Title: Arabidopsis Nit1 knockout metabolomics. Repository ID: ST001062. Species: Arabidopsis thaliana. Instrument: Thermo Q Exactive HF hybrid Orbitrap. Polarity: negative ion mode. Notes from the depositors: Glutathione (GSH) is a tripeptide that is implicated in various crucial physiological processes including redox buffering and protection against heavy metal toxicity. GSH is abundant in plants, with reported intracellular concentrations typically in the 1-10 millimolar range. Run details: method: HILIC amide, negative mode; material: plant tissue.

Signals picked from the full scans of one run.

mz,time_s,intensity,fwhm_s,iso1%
276.989,561,2.9e5,5,-
387.115,562,3.9e6,3,15
341.109,562,2.3e6,3,16
507.157,562,6.1e5,1,-
217.058,562,4.5e5,1,-
474.147,562,3.3e5,1,-
496.179,562,3.2e6,2,20
515.221,562,1.3e6,2,-
155.059,562,4.5e5,3,-
232.167,562,3.6e5,3,-
93.045,562,3.4e5,2,-
175.919,563,5.6e5,3,-
173.731,563,6.0e5,2,35
172.480,563,5.7e5,2,-
187.083,563,5.0e5,3,-
369.198,563,2.7e5,3,-
695.441,563,3.2e6,3,32
619.306,563,1.1e6,6,30
328.174,563,7.0e5,3,-
241.092,563,5.6e5,6,-
86.804,563,4.7e5,3,-
175.921,563,4.2e5,3,-
219.110,563,3.3e5,4,-
114.055,563,3.3e5,3,-
271.082,564,4.0e6,4,7
236.100,564,3.1e6,4,-
179.055,564,2.7e6,5,-
209.066,564,2.1e6,6,-
445.193,564,1.7e6,3,15
253.057,564,1.7e6,3,5
410.212,564,1.5e6,4,-
163.060,564,1.4e6,5,-
135.048,564,1.1e6,7,-
105.018,564,8.1e5,7,-
170.354,564,5.9e5,3,-
502.286,564,5.6e5,4,-
193.035,564,4.8e5,4,-
282.066,564,3.8e5,2,-
132.079,564,3.5e5,4,-
356.171,564,3.9e5,5,-
584.324,566,1.2e6,6,25
91.002,566,2.0e6,1,-
355.089,567,5.8e5,2,17
165.079,567,3.9e5,3,-
165.032,567,3.7e5,7,-
269.126,567,2.7e5,2,-
241.012,567,1.7e6,2,-
184.985,567,3.3e5,8,-
658.233,567,3.3e5,2,-
549.168,567,4.3e6,2,21
669.211,567,8.2e5,2,24
677.275,567,7.7e5,2,30
134.016,567,6.8e5,3,-
503.162,567,5.0e5,2,26
636.200,567,2.8e5,2,-
601.140,568,6.8e5,2,25
242.078,568,3.2e5,3,-
273.038,568,1.2e6,3,-
112.984,568,4.2e5,6,-
147.029,569,1.8e6,5,-
274.105,569,1.4e6,2,10
282.066,569,4.5e5,2,-
334.126,570,5.9e5,3,-
129.018,571,6.3e5,5,-
250.018,571,4.4e5,7,-
299.096,571,4.3e5,8,-
135.017,571,3.9e5,11,-
91.003,572,1.7e6,3,-
194.946,572,7.3e5,7,-
247.057,572,7.1e5,3,11
146.045,572,6.0e5,6,-
217.058,572,4.7e5,8,-
71.012,572,4.2e5,11,-
87.007,572,4.2e5,14,-
104.034,572,3.7e5,18,-
195.033,572,3.2e5,10,-
145.061,572,5.8e5,13,-
158.045,572,4.3e5,3,-
201.088,572,4.1e5,3,-
165.048,572,3.9e5,4,-
176.935,572,3.7e5,7,-
318.016,572,2.7e5,3,-
132.085,573,1.5e6,3,10
101.023,573,9.9e5,18,-
165.002,573,4.7e5,5,-
199.069,573,4.1e5,3,-
146.965,573,4.0e6,5,-
115.003,573,2.7e6,8,5
147.029,573,2.6e6,6,5
135.029,573,1.6e6,6,-
207.051,573,1.3e6,8,7
294.083,573,9.2e5,6,12
105.018,573,9.1e5,4,-
271.105,573,8.8e5,4,-
351.141,573,8.8e5,2,-
188.056,573,8.1e5,4,6
173.008,573,7.2e5,5,5
89.023,573,7.1e5,12,-
154.998,573,6.4e5,4,-
159.964,573,6.1e5,10,-
165.031,573,4.7e5,4,-
165.033,573,4.4e5,3,8
171.006,573,3.3e5,2,-
111.008,573,2.8e5,15,-
151.006,573,2.2e6,7,5
305.045,573,1.8e6,15,12
223.046,573,1.4e6,11,10
275.041,573,9.3e5,10,12
357.000,573,5.7e5,5,6
175.024,573,5.6e5,12,-
174.040,573,4.4e5,5,-
191.056,573,3.4e5,15,-
232.046,573,3.1e5,15,-
175.061,573,3.0e5,6,-
259.023,574,4.5e6,5,7
260.089,574,9.0e5,5,10
242.078,574,3.6e5,3,-
254.015,575,3.6e5,8,6
289.033,575,1.7e6,4,8
202.119,575,6.0e5,3,7
325.078,575,3.5e5,4,13
331.126,575,3.3e5,2,-
459.136,576,8.0e5,3,17
201.051,576,3.3e5,4,-
422.088,577,1.7e6,3,17
101.023,577,9.8e5,6,-
128.034,577,2.0e6,3,-
91.002,577,2.0e6,20,-
192.023,577,4.6e5,15,-
344.074,578,4.9e5,2,8
605.194,579,2.9e5,2,23
404.105,579,3.7e6,3,14
387.115,579,2.1e6,2,16
341.109,579,8.0e5,2,13
439.086,579,5.7e5,2,17
342.088,579,4.5e5,3,-
357.104,580,3.7e5,6,15
662.103,580,5.9e5,2,21
288.084,580,2.9e5,4,13
129.018,581,1.0e6,10,-
540.054,581,3.8e5,2,20
246.073,581,3.7e5,2,-
418.084,581,3.1e5,4,16
357.000,583,9.1e5,4,7
322.018,583,6.3e5,4,7
399.046,583,4.4e5,2,-
519.053,583,3.1e6,3,15
129.018,583,1.1e6,2,6
615.119,583,7.7e5,3,18
481.060,583,4.7e5,3,14
78.958,583,3.9e5,5,-
355.089,584,2.1e6,4,13
203.019,584,9.6e5,13,8
335.158,584,5.3e5,7,16
500.102,584,5.1e5,2,15
159.029,584,3.1e5,20,-
275.125,584,2.9e5,2,-
301.020,584,2.7e5,5,13
135.029,584,9.5e5,10,6
319.031,584,4.2e5,16,-
89.023,584,3.6e5,8,-
128.034,585,1.8e6,13,-
593.090,585,1.5e6,2,16
101.023,585,9.3e5,6,-
231.932,585,5.2e5,22,-
302.147,585,4.9e5,2,-
198.017,585,3.7e5,5,-
667.127,585,2.2e6,2,21
83.265,585,4.1e5,2,-
555.098,585,2.8e5,2,-
447.004,586,9.3e5,2,-
114.932,586,1.7e6,2,-
334.975,586,1.6e6,2,7
113.935,586,3.2e5,3,-
322.975,586,2.8e5,3,-
134.017,587,6.7e5,7,-
269.055,588,3.0e6,4,7
132.029,588,1.1e6,7,-
209.030,589,2.9e6,5,-
261.073,589,1.0e6,5,10
643.174,589,4.6e5,3,29
146.965,590,9.9e5,4,-
260.125,590,9.1e5,2,10
606.076,590,8.2e5,2,23
135.029,590,5.1e5,2,-
302.136,590,3.7e5,6,14
112.936,591,1.9e6,2,-
289.116,591,1.1e6,2,11
184.985,591,4.7e5,4,-
97.958,592,3.8e6,2,-
198.918,592,6.5e5,3,-
198.927,592,5.7e5,3,-
178.912,592,5.1e5,3,-
96.697,592,4.9e5,3,-
97.221,592,4.9e5,3,-
195.678,592,3.1e5,3,-
259.839,593,5.8e5,3,-
194.182,593,3.3e5,2,-
191.644,593,2.9e5,4,-
95.803,593,5.0e5,4,-
